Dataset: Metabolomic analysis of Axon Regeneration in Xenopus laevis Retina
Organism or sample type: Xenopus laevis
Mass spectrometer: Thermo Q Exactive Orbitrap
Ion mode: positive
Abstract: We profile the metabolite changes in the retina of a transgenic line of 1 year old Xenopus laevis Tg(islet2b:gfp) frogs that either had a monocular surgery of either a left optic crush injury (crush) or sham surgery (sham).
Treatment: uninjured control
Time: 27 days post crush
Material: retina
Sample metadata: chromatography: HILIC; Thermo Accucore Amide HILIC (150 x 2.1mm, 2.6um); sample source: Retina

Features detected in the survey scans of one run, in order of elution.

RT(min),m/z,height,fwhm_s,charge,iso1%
14.27,430.9128,1.4e5,9,-,-
14.27,227.1248,1.4e5,8,-,-
14.27,358.3459,1.4e5,7,-,-
14.27,74.0946,1.3e5,7,-,-
14.27,166.1072,1.3e5,7,-,-
14.27,140.0679,1.3e5,6,-,-
14.27,124.0757,1.3e5,7,-,-
14.27,86.0936,1.3e5,9,-,-
14.27,541.2609,1.3e5,9,-,-
14.34,144.9819,1.5e6,4,-,-
14.34,296.2941,1.5e6,4,-,-
14.34,346.3096,1.4e6,4,-,-
14.34,313.1977,1.3e6,4,1,19
14.34,305.1563,1.2e6,4,1,17
14.34,331.2082,1.2e6,4,1,20
14.34,261.1303,1.1e6,4,-,-
14.34,100.1124,1.1e6,4,-,-
14.34,203.1751,1.1e6,5,1,12
14.34,130.1589,1.0e6,5,1,16
14.34,153.1383,1.0e6,5,-,-
14.34,139.1228,1.0e6,5,-,-
14.34,597.3387,1.0e6,4,1,28
14.34,116.1071,9.8e5,5,-,-
14.34,371.0914,9.5e5,4,1,25
14.34,312.2889,9.1e5,4,1,18
14.34,279.0834,8.6e5,4,-,-
14.34,202.1798,8.6e5,4,-,-
14.34,89.1158,8.5e5,4,-,-
14.34,641.3648,8.3e5,4,1,33
14.34,196.2056,8.1e5,5,-,-
14.34,553.3124,7.7e5,5,1,24
14.34,620.4355,7.6e5,4,1,42
14.34,146.9801,7.4e5,4,-,-
14.34,97.0764,7.4e5,4,-,-
14.34,576.4094,7.4e5,5,-,-
14.34,255.1561,7.4e5,4,-,-
14.34,141.1384,7.3e5,5,-,-
14.34,349.1824,7.3e5,4,-,-
14.34,330.3147,7.0e5,4,-,-
14.34,270.2785,6.9e5,5,-,-
14.34,119.1179,6.8e5,5,-,-
14.34,318.2784,6.8e5,5,1,24
14.34,215.1250,6.6e5,5,-,-
14.34,532.3831,6.5e5,5,-,-
14.34,81.0452,6.4e5,3,-,-
14.34,280.2993,6.3e5,4,-,-
14.34,193.1332,6.2e5,5,-,-
14.34,537.3387,6.1e5,4,1,39
14.34,182.1900,6.0e5,5,-,-
14.34,387.0862,6.0e5,5,-,-
14.34,342.3359,5.8e5,5,1,28
14.34,318.2915,5.8e5,6,-,-
14.34,254.2836,5.4e5,4,1,18
14.34,625.3908,5.3e5,4,-,-
14.34,581.3649,5.3e5,4,1,36
14.34,123.0791,5.3e5,4,-,-
14.34,226.9509,4.9e5,5,-,-
14.34,302.2835,4.9e5,4,-,-
14.34,348.3253,4.9e5,5,1,27
14.34,114.1278,4.8e5,5,-,-
14.34,708.4881,4.8e5,5,1,42
14.34,160.1329,4.7e5,5,-,-
14.34,664.4615,4.7e5,4,-,-
14.34,314.3045,4.6e5,6,-,-
14.34,453.2085,4.5e5,5,-,-
14.34,488.3571,4.3e5,4,-,-
14.34,308.2425,4.3e5,5,-,-
14.34,344.2272,4.2e5,4,-,-
14.34,365.1564,4.2e5,5,-,-
14.34,321.1302,4.1e5,7,-,-
14.34,405.0523,4.1e5,5,-,-
14.34,240.1800,4.0e5,5,-,-
14.34,94.0655,4.0e5,5,-,-
14.34,389.1768,3.9e5,4,-,-
14.34,158.1537,3.8e5,4,-,-
14.34,729.4171,3.7e5,4,1,38
14.34,326.3774,3.7e5,5,-,-
14.34,336.2735,3.6e5,5,-,-
14.34,479.0946,3.6e5,4,1,36
14.34,118.0863,3.5e5,5,-,-
14.34,509.2864,3.5e5,5,1,43
14.34,437.2348,3.4e5,9,-,-
14.34,296.2425,3.4e5,5,-,-
14.34,752.5139,3.4e5,6,-,-
14.34,108.0810,3.3e5,4,-,-
14.34,81.9883,3.2e5,6,-,-
14.34,481.2608,3.2e5,9,-,-
14.34,212.1488,3.2e5,5,-,-
14.34,497.2346,3.2e5,6,-,-
14.34,172.1693,3.2e5,6,-,-
14.34,773.4432,3.1e5,10,-,-
14.34,116.1435,3.1e5,5,-,-
14.34,233.0781,3.0e5,9,-,-
14.34,350.1659,3.0e5,10,-,-
14.34,374.3410,2.9e5,4,-,-
14.34,71.0736,2.8e5,4,-,-
14.34,278.0665,2.8e5,2,-,-
14.34,268.2112,2.8e5,5,-,-
14.34,342.1010,2.7e5,7,-,-
14.34,294.2785,2.7e5,6,-,-
